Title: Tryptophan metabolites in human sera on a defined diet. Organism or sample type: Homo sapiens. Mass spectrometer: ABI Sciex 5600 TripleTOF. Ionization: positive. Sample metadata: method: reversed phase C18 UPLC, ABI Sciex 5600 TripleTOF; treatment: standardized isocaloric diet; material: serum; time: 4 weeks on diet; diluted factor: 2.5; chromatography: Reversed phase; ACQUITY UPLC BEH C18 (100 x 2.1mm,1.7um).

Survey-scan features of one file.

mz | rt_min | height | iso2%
54.034 | 16.25 | 1.2e2 | -
171.117 | 16.25 | 1.1e2 | -
401.314 | 16.25 | 1.0e2 | -
125.104 | 16.25 | 1.0e2 | -
371.858 | 16.25 | 9.6e1 | -
446.340 | 16.25 | 6.4e1 | -
403.402 | 16.29 | 4.7e2 | -
431.404 | 16.29 | 3.7e2 | -
471.400 | 16.29 | 2.9e2 | -
447.436 | 16.29 | 2.3e2 | -
430.430 | 16.29 | 1.8e2 | -
416.832 | 16.29 | 1.7e2 | -
371.209 | 16.29 | 1.4e2 | -
262.180 | 16.29 | 1.3e2 | -
193.141 | 16.29 | 1.2e2 | -
339.200 | 16.29 | 1.1e2 | -
377.865 | 16.29 | 9.6e1 | -
372.361 | 16.29 | 9.5e1 | -
311.292 | 16.29 | 9.1e1 | -
429.369 | 16.33 | 2.2e2 | -
437.405 | 16.33 | 1.6e2 | -
214.203 | 16.33 | 1.6e2 | -
428.854 | 16.33 | 1.4e2 | -
212.189 | 16.33 | 1.1e2 | -
412.822 | 16.33 | 1.1e2 | -
407.399 | 16.33 | 9.4e1 | -
253.207 | 16.33 | 8.5e1 | -
401.388 | 16.33 | 8.4e1 | -
389.387 | 16.33 | 7.8e1 | -
372.410 | 16.33 | 7.2e1 | -
487.401 | 16.37 | 5.3e2 | -
409.317 | 16.37 | 3.6e2 | -
431.330 | 16.37 | 2.7e2 | -
239.263 | 16.37 | 2.1e2 | -
466.419 | 16.37 | 2.1e2 | -
426.325 | 16.37 | 1.7e2 | -
417.342 | 16.37 | 1.6e2 | -
385.389 | 16.37 | 1.5e2 | -
448.407 | 16.37 | 1.5e2 | -
364.855 | 16.37 | 1.2e2 | -
493.395 | 16.37 | 1.1e2 | -
373.144 | 16.37 | 1.0e2 | -
293.242 | 16.37 | 9.6e1 | -
495.377 | 16.37 | 9.1e1 | -
251.154 | 16.37 | 8.6e1 | -
459.362 | 16.41 | 1.5e2 | -
416.337 | 16.41 | 1.5e2 | -
313.273 | 16.41 | 1.2e2 | -
279.125 | 16.41 | 1.2e2 | -
220.205 | 16.41 | 1.1e2 | -
99.977 | 16.41 | 9.4e1 | -
185.135 | 16.41 | 7.4e1 | -
293.171 | 16.41 | 6.6e1 | -
207.159 | 16.41 | 5.6e1 | -
488.543 | 16.45 | 6.3e2 | -
283.295 | 16.45 | 6.0e2 | -
263.267 | 16.45 | 5.8e2 | -
364.302 | 16.45 | 5.3e2 | -
265.283 | 16.45 | 4.8e2 | -
375.335 | 16.45 | 4.6e2 | -
250.281 | 16.45 | 4.2e2 | -
423.822 | 16.45 | 3.9e2 | -
358.346 | 16.45 | 3.5e2 | -
300.181 | 16.45 | 3.1e2 | -
387.301 | 16.45 | 3.1e2 | -
330.311 | 16.45 | 2.9e2 | -
424.827 | 16.45 | 2.9e2 | -
488.407 | 16.45 | 2.8e2 | -
373.288 | 16.45 | 2.8e2 | -
463.433 | 16.45 | 2.7e2 | -
235.194 | 16.45 | 2.7e2 | -
315.211 | 16.45 | 2.6e2 | -
236.193 | 16.45 | 2.5e2 | -
245.253 | 16.45 | 2.2e2 | -
445.175 | 16.45 | 2.2e2 | -
319.232 | 16.45 | 2.2e2 | -
247.269 | 16.45 | 2.0e2 | -
343.828 | 16.45 | 2.0e2 | -
363.206 | 16.45 | 1.9e2 | -
270.310 | 16.45 | 1.8e2 | -
393.262 | 16.45 | 1.8e2 | -
239.115 | 16.45 | 1.8e2 | -
374.288 | 16.45 | 1.8e2 | -
416.329 | 16.45 | 1.7e2 | -
273.198 | 16.45 | 1.5e2 | -
365.281 | 16.45 | 1.5e2 | -
342.821 | 16.45 | 1.4e2 | -
469.383 | 16.45 | 1.3e2 | -
415.831 | 16.45 | 1.3e2 | -
420.804 | 16.45 | 1.2e2 | -
418.427 | 16.45 | 1.1e2 | -
315.294 | 16.45 | 1.1e2 | -
327.115 | 16.45 | 1.1e2 | -
355.153 | 16.45 | 1.1e2 | -
213.170 | 16.45 | 1.0e2 | -
419.401 | 16.45 | 1.0e2 | -
371.861 | 16.45 | 9.5e1 | -
181.140 | 16.48 | 7.1e2 | -
163.128 | 16.48 | 6.6e2 | -
334.311 | 16.48 | 5.3e2 | -
135.129 | 16.48 | 5.3e2 | -
340.326 | 16.48 | 3.8e2 | -
165.144 | 16.48 | 3.1e2 | -
383.342 | 16.48 | 2.1e2 | -
379.362 | 16.48 | 1.9e2 | -
153.142 | 16.48 | 1.5e2 | -
398.336 | 16.48 | 1.3e2 | -
121.112 | 16.48 | 1.2e2 | -
393.804 | 16.48 | 9.8e1 | -
432.807 | 16.48 | 8.7e1 | -
435.325 | 16.52 | 5.7e2 | -
499.460 | 16.52 | 2.6e2 | -
483.428 | 16.52 | 2.4e2 | -
396.377 | 16.52 | 1.3e2 | -
445.424 | 16.52 | 1.2e2 | -
417.423 | 16.56 | 2.8e2 | -
345.324 | 16.56 | 1.6e2 | -
158.977 | 16.56 | 6.9e1 | -
285.312 | 16.56 | 6.1e1 | -
355.325 | 16.60 | 7.1e2 | -
482.465 | 16.60 | 6.4e2 | -
226.204 | 16.60 | 4.6e2 | -
395.413 | 16.60 | 2.5e2 | -
405.421 | 16.60 | 2.3e2 | -
327.240 | 16.60 | 2.0e2 | -
385.350 | 16.60 | 1.8e2 | -
243.237 | 16.60 | 1.6e2 | -
193.178 | 16.60 | 1.6e2 | -
339.308 | 16.60 | 1.1e2 | -
308.284 | 16.60 | 1.1e2 | -
285.195 | 16.60 | 8.4e1 | -
93.077 | 16.60 | 5.2e1 | -
261.250 | 16.64 | 5.2e2 | -
321.316 | 16.64 | 2.5e2 | -
438.431 | 16.64 | 2.5e2 | -
211.192 | 16.64 | 2.3e2 | -
485.445 | 16.64 | 2.2e2 | -
386.796 | 16.64 | 1.9e2 | -
283.208 | 16.64 | 1.5e2 | -
249.211 | 16.64 | 1.2e2 | -
54.036 | 16.64 | 1.1e2 | -
123.127 | 16.64 | 1.1e2 | -
179.161 | 16.64 | 9.4e1 | -
197.174 | 16.64 | 9.3e1 | -
137.145 | 16.64 | 8.8e1 | -
169.139 | 16.64 | 5.5e1 | -
469.447 | 16.68 | 7.2e2 | -
481.408 | 16.68 | 6.4e2 | -
491.430 | 16.68 | 5.7e2 | -
467.430 | 16.68 | 5.7e2 | -
427.297 | 16.68 | 4.7e2 | -
257.203 | 16.68 | 4.7e2 | -
321.353 | 16.68 | 4.2e2 | -
366.281 | 16.68 | 2.7e2 | -
433.345 | 16.68 | 2.5e2 | -
360.366 | 16.68 | 2.4e2 | -
433.420 | 16.68 | 1.9e2 | -
433.378 | 16.68 | 1.5e2 | -
388.298 | 16.68 | 1.1e2 | -
351.338 | 16.68 | 1.1e2 | -
339.208 | 16.68 | 1.0e2 | -
322.320 | 16.68 | 9.4e1 | -
301.274 | 16.68 | 8.9e1 | -
195.141 | 16.68 | 8.9e1 | -
236.264 | 16.71 | 4.0e2 | -
475.527 | 16.71 | 3.4e2 | -
361.338 | 16.71 | 3.0e2 | -
328.271 | 16.71 | 2.1e2 | -
214.203 | 16.71 | 2.1e2 | -
336.364 | 16.71 | 1.5e2 | -
367.279 | 16.71 | 1.4e2 | -
338.315 | 16.71 | 1.1e2 | -
369.819 | 16.71 | 7.5e1 | -
303.342 | 16.71 | 7.1e1 | -
472.508 | 16.75 | 1.1e2 | -
371.359 | 16.79 | 5.3e2 | -
389.388 | 16.79 | 2.7e2 | -
385.358 | 16.79 | 1.2e2 | -
379.861 | 16.79 | 8.9e1 | -
395.377 | 16.83 | 2.0e2 | -
461.381 | 16.83 | 1.6e2 | -
351.348 | 16.83 | 1.1e2 | -
299.177 | 16.83 | 1.1e2 | -
255.486 | 16.87 | 7.0e2 | -
278.277 | 16.87 | 4.5e2 | -
384.321 | 16.87 | 1.7e2 | -
367.377 | 16.87 | 8.3e1 | -
151.126 | 16.87 | 6.2e1 | -
375.334 | 16.91 | 5.7e2 | -
238.168 | 16.91 | 4.0e2 | -
207.196 | 16.91 | 3.4e2 | -
475.438 | 16.91 | 2.2e2 | -
153.142 | 16.91 | 2.0e2 | -
299.293 | 16.91 | 2.0e2 | -
340.325 | 16.91 | 1.9e2 | -
163.127 | 16.91 | 1.9e2 | -
239.174 | 16.91 | 1.9e2 | -
421.376 | 16.91 | 1.8e2 | -
471.366 | 16.91 | 1.4e2 | -
225.209 | 16.91 | 1.3e2 | -
